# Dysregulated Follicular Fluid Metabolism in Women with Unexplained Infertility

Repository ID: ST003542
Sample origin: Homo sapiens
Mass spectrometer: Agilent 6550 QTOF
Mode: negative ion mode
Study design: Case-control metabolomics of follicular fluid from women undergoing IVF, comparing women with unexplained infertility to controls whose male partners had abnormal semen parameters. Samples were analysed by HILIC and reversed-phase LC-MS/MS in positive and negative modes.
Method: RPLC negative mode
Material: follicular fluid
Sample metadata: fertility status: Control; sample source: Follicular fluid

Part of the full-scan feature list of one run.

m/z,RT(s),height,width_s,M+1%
208.931,138,4.5e2,13,-
142.946,138,4.5e2,13,-
260.781,138,4.2e2,22,-
216.907,138,4.1e2,10,-
223.832,139,8.3e2,32,-
229.045,139,8.3e2,9,-
265.845,139,4.1e2,39,-
132.883,140,8.2e2,52,-
236.851,140,5.1e2,18,-
144.961,140,4.9e2,8,-
232.919,140,4.8e2,27,-
204.985,140,4.5e2,7,-
132.918,140,4.1e2,5,-
168.831,141,6.1e2,34,-
166.989,141,4.1e2,10,-
203.794,142,1.5e3,137,-
156.951,142,9.0e2,56,-
143.883,142,6.2e2,5,-
192.881,142,3.1e2,13,-
213.017,143,2.5e3,61,-
186.860,143,8.5e2,9,-
210.838,143,3.9e2,12,-
190.846,143,3.2e2,15,-
315.006,144,8.3e2,18,-
217.844,144,6.0e2,31,-
280.979,144,5.5e2,46,-
228.954,144,5.0e2,10,-
178.972,144,4.2e2,11,-
258.816,144,4.0e2,30,-
270.974,144,3.4e2,8,-
299.029,146,1.9e3,26,-
150.857,146,7.6e2,172,-
222.843,146,7.4e2,40,-
273.028,146,6.2e2,24,-
262.779,146,6.0e2,8,-
202.798,146,4.9e2,16,-
121.026,146,4.6e2,10,-
126.958,147,1.9e3,41,-
187.000,148,1.7e3,38,-
177.841,148,7.2e2,24,-
166.920,148,6.7e2,57,-
152.880,148,6.1e2,25,-
143.863,148,5.8e2,12,-
317.823,148,3.2e2,13,-
129.889,150,4.0e2,9,-
140.915,152,8.3e2,15,-
264.776,152,6.3e2,33,-
234.927,152,5.8e2,47,-
132.880,152,5.6e2,5,-
218.984,152,5.1e2,9,-
161.838,153,1.1e3,10,-
273.822,153,6.0e2,19,-
210.894,153,5.5e2,12,-
242.982,153,5.3e2,32,-
192.928,153,5.3e2,11,-
141.863,154,8.0e2,9,-
162.997,154,4.7e2,8,-
158.918,154,3.2e2,12,-
162.015,155,5.6e2,58,-
208.930,155,5.3e2,13,-
218.926,155,5.3e2,14,-
165.834,155,5.2e2,49,-
370.118,155,4.8e2,23,-
227.034,155,3.1e2,11,-
268.795,156,5.9e2,28,-
138.919,158,5.7e2,20,-
133.062,158,5.5e2,60,-
270.903,158,5.1e2,17,-
230.981,158,4.5e2,8,-
243.028,158,3.2e2,9,-
180.985,159,7.6e2,55,-
154.955,159,6.8e2,13,-
143.883,159,6.4e2,13,-
118.026,159,5.2e2,61,-
116.992,159,4.4e2,16,-
163.810,159,3.5e2,11,-
299.025,160,1.1e3,5,-
232.928,160,4.9e2,21,-
180.970,160,4.7e2,18,-
315.828,160,4.1e2,18,-
214.021,160,3.8e2,9,-
170.941,162,5.0e2,41,-
254.982,162,3.0e2,7,-
172.954,163,6.1e2,28,-
143.862,163,5.2e2,10,-
179.055,163,4.5e2,22,-
229.869,163,3.9e2,41,-
161.841,164,1.2e3,9,-
358.983,164,3.4e2,5,-
318.977,164,3.2e2,14,-
299.030,165,8.2e2,11,-
186.849,165,6.0e2,13,-
270.794,165,5.7e2,53,-
181.833,165,5.3e2,14,-
152.976,165,3.0e2,8,-
220.924,166,6.1e2,4,-
245.045,166,4.9e2,13,-
253.821,167,3.8e2,12,-
159.854,168,6.7e2,19,-
208.901,168,6.4e2,23,-
200.917,168,5.6e2,29,-
315.006,170,1.6e3,45,-
142.945,170,7.2e2,8,-
117.923,170,5.3e2,12,-
260.781,170,4.9e2,24,-
121.027,170,3.0e2,9,-
110.905,171,5.7e2,15,-
228.838,171,5.0e2,9,-
273.818,171,5.0e2,6,-
140.914,172,7.3e2,29,-
142.936,172,5.9e2,6,-
220.919,172,5.2e2,7,-
218.983,172,4.4e2,11,-
259.810,174,1.6e3,163,-
223.835,174,9.4e2,27,-
170.983,174,4.7e2,24,-
230.981,174,4.3e2,14,-
168.832,174,3.3e2,10,-
280.932,175,3.9e2,26,-
204.983,175,3.8e2,10,-
126.878,176,5.8e2,35,-
132.864,177,5.3e2,43,-
218.925,177,4.5e2,31,-
228.985,177,4.3e2,16,-
317.824,177,3.9e2,19,-
372.967,177,3.4e2,7,-
165.831,178,4.5e2,19,-
154.988,178,3.5e2,12,-
300.986,178,3.4e2,10,-
388.961,178,3.2e2,19,-
153.865,180,8.1e2,138,-
222.840,180,7.4e2,14,-
220.923,180,6.8e2,28,-
172.925,180,5.6e2,15,-
187.869,180,3.9e2,21,-
176.834,180,3.3e2,10,-
160.912,180,3.0e2,12,-
184.946,182,7.1e2,80,-
232.930,182,4.7e2,10,-
136.888,183,5.2e2,39,-
266.796,183,3.7e2,9,-
192.985,184,7.3e2,89,-
204.985,184,5.1e2,8,-
132.918,184,2.6e2,6,-
156.951,186,7.0e2,35,-
117.925,186,6.6e2,55,-
268.795,186,6.4e2,31,-
265.845,186,5.4e2,34,-
179.055,186,3.6e2,7,-
270.976,186,3.3e2,11,-
158.889,187,7.5e2,28,-
124.888,188,7.0e2,5,-
273.822,188,5.8e2,39,-
143.863,188,5.6e2,31,-
202.798,188,4.9e2,40,-
208.930,188,3.6e2,27,-
220.844,189,9.6e2,85,-
192.928,189,4.6e2,26,-
142.937,189,4.0e2,7,-
202.824,189,3.0e2,13,-
186.051,190,2.6e3,9,-
216.985,190,5.3e2,34,-
234.925,190,5.1e2,8,-
262.779,191,7.8e2,95,-
133.063,191,4.6e2,7,-
276.987,191,4.1e2,20,-
138.914,192,5.7e2,11,-
180.982,192,5.0e2,13,-
283.259,194,7.0e2,39,-
132.883,195,8.8e2,42,-
200.918,195,7.2e2,12,-
176.832,195,4.1e2,24,-
165.836,195,3.8e2,11,-
159.855,196,7.3e2,17,-
230.950,196,4.9e2,16,-
245.090,196,4.8e2,16,-
246.922,196,4.4e2,12,-
181.892,196,3.6e2,27,-
159.874,196,3.4e2,21,-
222.844,198,7.3e2,19,-
280.934,198,4.6e2,11,-
242.076,198,4.4e2,22,-
228.955,198,3.6e2,20,-
148.859,199,2.7e3,373,-
223.836,199,1.0e3,30,-
266.797,199,4.1e2,19,-
266.983,199,3.5e2,7,-
179.065,199,2.9e2,10,-
186.869,200,9.6e2,40,-
210.894,200,5.7e2,6,-
162.017,200,5.0e2,18,-
268.981,200,4.3e2,10,-
260.777,200,4.2e2,11,-
217.845,201,7.8e2,140,-
152.880,201,6.9e2,57,-
218.927,201,4.7e2,29,-
130.989,201,3.6e2,17,-
110.903,201,3.4e2,16,-
316.070,201,2.7e2,8,-
174.952,202,1.2e3,92,-
234.928,202,5.9e2,31,-
256.817,202,4.6e2,15,-
245.046,202,4.1e2,21,-
126.878,202,3.6e2,14,-
131.886,202,3.2e2,12,-
208.841,202,3.1e2,16,-
143.065,203,1.1e3,28,-
220.842,203,9.0e2,21,-
246.920,203,3.2e2,8,-
255.228,204,7.0e2,14,-
264.776,206,5.6e2,69,-
280.980,206,4.4e2,11,-
192.985,207,5.1e2,8,-
187.056,207,4.3e2,27,-
166.920,208,5.5e2,20,-
254.981,208,4.2e2,12,-
388.959,208,3.7e2,25,-
280.935,208,3.2e2,10,-
172.922,209,8.6e2,187,-
170.941,209,5.1e2,10,-
136.888,209,4.9e2,15,-
178.975,209,4.8e2,26,-
300.986,209,3.2e2,9,-
172.954,210,7.4e2,56,-
168.945,210,6.5e2,70,-
114.931,210,4.4e2,58,-
168.830,210,4.3e2,20,-
192.926,210,3.7e2,17,-
330.915,211,7.6e2,69,-
270.904,211,5.4e2,71,-
140.915,212,6.0e2,57,-
346.883,212,4.2e2,59,-
258.814,212,4.1e2,61,-
256.762,212,3.9e2,7,-
186.050,214,2.7e3,52,-
182.951,214,6.6e2,59,-
208.899,214,4.4e2,34,-
204.821,214,4.0e2,22,-
260.781,214,3.9e2,18,-
208.982,214,2.4e2,8,-
174.890,215,3.7e2,11,-
406.896,215,3.1e2,9,-
210.838,217,4.5e2,33,-
224.991,217,3.5e2,7,-
300.988,217,3.0e2,6,-
143.063,218,1.0e3,11,-
143.861,219,6.6e2,40,-
315.828,219,4.3e2,24,-
187.054,219,4.3e2,26,-
220.921,219,4.0e2,15,-
270.793,221,6.6e2,41,-
187.000,221,6.5e2,13,-
168.834,221,3.8e2,9,-
162.997,221,3.8e2,26,-
229.870,221,3.2e2,9,-
270.859,221,3.0e2,9,-
216.986,222,5.2e2,21,-
154.989,222,5.0e2,9,-
280.978,222,4.9e2,18,-
166.916,222,4.3e2,9,-
110.905,222,4.2e2,31,-
264.986,223,4.8e2,5,-
154.955,223,4.5e2,5,-
170.942,224,5.5e2,14,-
266.799,224,4.6e2,30,-
184.918,224,4.2e2,17,-
170.984,224,4.1e2,19,-
232.927,224,3.8e2,7,-
292.981,225,4.6e2,18,-
223.799,225,4.1e2,11,-
128.887,226,2.3e3,142,-
228.985,226,4.5e2,9,-
308.991,227,5.4e2,20,-
157.083,227,3.3e2,11,-
237.082,229,6.1e2,8,-
159.853,229,4.9e2,11,-
230.951,231,5.6e2,35,-
274.986,231,3.3e2,12,-
315.003,231,3.0e2,7,-
186.999,233,8.3e2,50,-
112.903,233,4.3e2,28,-
142.946,233,3.3e2,31,-
174.919,234,9.7e2,92,-
154.948,234,8.1e2,10,-
230.981,234,6.1e2,19,-
141.863,234,5.9e2,17,-
182.948,234,4.8e2,21,-
118.024,234,3.6e2,17,-
270.976,234,3.4e2,16,-
245.089,235,6.3e2,9,-
220.923,235,5.6e2,24,-
154.990,235,5.2e2,12,-
229.049,235,5.1e2,34,-
283.260,235,5.1e2,10,-
248.992,235,3.8e2,15,-
198.949,235,3.4e2,13,-
196.805,236,2.9e3,300,-
375.089,236,4.8e2,17,-
232.982,236,3.5e2,13,-
296.990,236,2.4e2,15,-
234.927,237,4.9e2,27,-
426.027,237,4.5e2,5,-
162.997,237,4.1e2,21,-
378.999,237,3.7e2,12,-
124.888,238,5.0e2,42,-
208.898,240,4.6e2,23,-
260.780,240,4.1e2,13,-
194.984,240,2.9e2,24,-
114.931,240,2.8e2,16,-
150.883,242,6.4e2,29,-
154.956,242,5.9e2,12,-
292.978,242,4.2e2,22,-
322.992,242,3.8e2,18,-
218.985,242,3.8e2,12,-
280.934,244,4.6e2,10,-
267.842,244,4.2e2,9,-
184.943,244,3.3e2,10,-
146.983,244,3.0e2,12,-
315.007,245,5.1e2,15,-
210.896,245,5.0e2,51,-
170.828,245,3.8e2,21,-
178.976,246,4.7e2,10,-
220.923,246,4.1e2,13,-
187.094,246,3.6e2,12,-
181.893,246,3.4e2,29,-
179.063,247,1.2e3,10,-
220.844,247,1.1e3,62,-
265.843,247,7.6e2,16,-
242.075,247,6.8e2,54,-
242.981,247,6.6e2,23,-
282.975,247,4.8e2,16,-
216.983,247,4.5e2,14,-
278.984,247,3.5e2,20,-
210.839,247,3.3e2,9,-
187.865,248,8.8e2,4,-
340.997,248,6.9e2,27,-
312.983,248,3.9e2,8,-
186.051,249,6.2e2,15,-
280.976,249,6.1e2,15,-
218.927,249,5.0e2,33,-
284.991,249,4.1e2,12,-
248.986,249,3.7e2,10,-
134.864,250,6.1e2,19,-
358.987,250,5.3e2,19,-
268.980,250,4.9e2,8,-
354.991,250,3.6e2,11,-
447.087,250,2.9e2,16,-
174.919,252,7.5e2,34,-
428.022,252,7.1e2,24,-
216.986,252,6.9e2,18,-
180.981,252,6.4e2,9,-
330.916,252,4.3e2,58,-
166.921,254,7.4e2,31,-
352.980,254,4.0e2,22,-
261.809,254,3.5e2,12,-
386.985,254,3.2e2,9,-
179.064,256,1.4e3,11,-
432.041,256,1.0e3,20,-
373.003,256,5.2e2,13,-
362.978,256,5.2e2,14,-
491.997,256,4.4e2,14,-
174.834,257,1.5e3,82,-
434.039,257,7.5e2,24,-
296.993,257,6.7e2,13,-
156.926,257,5.5e2,13,-
377.077,257,5.3e2,19,-
240.986,257,4.6e2,13,-
655.242,257,3.4e2,8,-
290.983,257,3.3e2,13,-
515.268,257,3.0e2,19,-
144.989,257,2.9e2,8,-
242.978,258,6.9e2,12,-
162.015,258,5.0e2,29,-
262.989,258,4.9e2,18,-
286.982,258,4.5e2,13,-
483.981,258,4.4e2,12,-
441.998,258,4.0e2,24,-
490.001,258,4.0e2,15,-
222.991,258,3.7e2,19,-
260.777,258,3.6e2,23,-
426.025,259,1.1e3,19,-
236.088,259,1.1e3,17,-
283.258,259,7.1e2,60,-
176.831,259,6.4e2,33,-
209.087,259,4.9e2,18,-
377.083,260,6.6e2,23,-
132.865,260,6.5e2,12,-
191.103,260,6.3e2,38,-
154.942,260,6.1e2,17,-
288.095,260,5.1e2,14,-
218.984,260,4.9e2,19,-
232.979,260,4.6e2,14,-
332.994,260,4.5e2,22,-
274.987,260,4.4e2,19,-
198.994,260,4.3e2,20,-
330.988,260,3.4e2,10,-
266.797,260,3.2e2,8,-
156.951,261,1.1e3,54,-
300.985,261,7.1e2,15,-
142.988,261,5.1e2,19,-
